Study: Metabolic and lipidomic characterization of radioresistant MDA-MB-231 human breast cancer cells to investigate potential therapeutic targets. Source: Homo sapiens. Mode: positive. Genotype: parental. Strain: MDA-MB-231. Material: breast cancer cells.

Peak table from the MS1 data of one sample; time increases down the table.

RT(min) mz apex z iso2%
1.47 1168.9 1.7e4 - -
1.47 812.3 2.3e4 - -
1.47 644.8 1.9e4 - -
1.47 811.4 1.7e4 - -
1.47 795.5 1.7e4 - -
1.47 782.5 2.8e4 - -
1.47 776.4 2.3e4 - -
1.47 721.2 2.2e4 - -
1.47 813.5 2.1e4 - -
1.47 825.2 2.0e4 - -
1.47 774.7 2.4e4 - -
1.47 591.8 1.8e4 - -
1.47 670.9 1.8e4 - -
1.47 895.1 1.8e4 - -
1.47 719.6 1.8e4 - -
1.47 831.2 1.7e4 - -
1.47 825.8 1.7e4 - -
1.47 759.1 2.6e4 - -
1.47 834.0 2.1e4 - -
1.47 1015.0 2.1e4 1 -
1.47 986.6 1.8e4 - -
1.48 592.5 3.4e4 - -
1.48 610.2 3.3e4 - -
1.48 810.7 2.2e4 - -
1.48 1169.3 1.9e4 - -
1.48 768.5 2.7e4 - -
1.48 831.6 1.8e4 - -
1.48 508.7 2.4e4 - -
1.48 1035.6 2.3e4 - -
1.48 835.4 1.9e4 - -
1.48 606.6 1.9e4 - -
1.48 480.7 1.8e4 - -
1.48 537.1 1.6e4 - -
1.48 684.1 2.3e4 - -
1.48 985.2 2.0e4 - -
1.48 795.6 2.0e4 - -
1.48 590.4 1.9e4 - -
1.48 759.6 2.8e4 - -
1.48 611.2 2.6e4 - -
1.48 577.8 2.4e4 - -
1.48 1039.2 1.7e4 - -
1.49 810.5 2.9e4 1 -
1.49 616.9 2.7e4 - -
1.49 1036.1 2.3e4 - -
1.49 833.1 2.3e4 - -
1.49 615.0 2.1e4 - -
1.49 793.0 1.7e4 - -
1.49 647.2 1.7e4 - -
1.49 1042.2 1.7e4 - -
1.49 794.7 1.8e4 - -
1.49 797.3 1.7e4 - -
1.49 641.2 2.5e4 1 -
1.49 798.7 2.4e4 - -
1.49 622.9 2.2e4 - -
1.49 1037.5 2.1e4 1 -
1.49 799.2 2.0e4 - -
1.49 1044.0 1.9e4 - -
1.49 677.6 1.8e4 - -
1.49 814.6 2.2e4 1 -
1.49 718.4 2.1e4 - -
1.49 580.4 1.7e4 - -
1.49 1044.2 1.6e4 - -
1.49 796.6 2.3e4 - -
1.49 774.1 2.2e4 - -
1.49 1168.0 1.7e4 - -
1.49 575.9 1.7e4 - -
1.50 642.0 2.1e4 - -
1.50 704.7 2.0e4 - -
1.50 592.7 3.3e4 - -
1.50 592.5 2.9e4 - -
1.50 706.5 2.8e4 - -
1.50 833.3 2.4e4 - -
1.50 790.4 2.2e4 - -
1.50 798.7 2.2e4 - -
1.50 596.9 2.0e4 - -
1.50 642.9 1.9e4 - -
1.50 815.3 2.3e4 - -
1.50 744.4 2.3e4 1 -
1.50 772.6 2.2e4 - -
1.50 776.6 2.0e4 - -
1.50 1072.0 1.7e4 - -
1.50 508.6 2.4e4 1 -
1.50 896.9 1.9e4 - -
1.50 685.1 1.8e4 - -
1.50 676.4 1.8e4 - -
1.50 827.4 1.7e4 - -
1.50 601.1 1.7e4 - -
1.50 762.4 3.1e4 - -
1.50 1009.0 3.1e4 - -
1.50 623.6 2.2e4 - -
1.50 596.1 2.2e4 - -
1.50 748.4 2.0e4 - -
1.50 783.3 1.9e4 - -
1.50 1040.4 1.7e4 - -
1.51 823.0 2.4e4 - -
1.51 625.3 2.3e4 - -
1.51 775.1 2.3e4 - -
1.51 832.0 2.0e4 - -
1.51 622.7 1.7e4 - -
1.51 792.0 1.7e4 - -
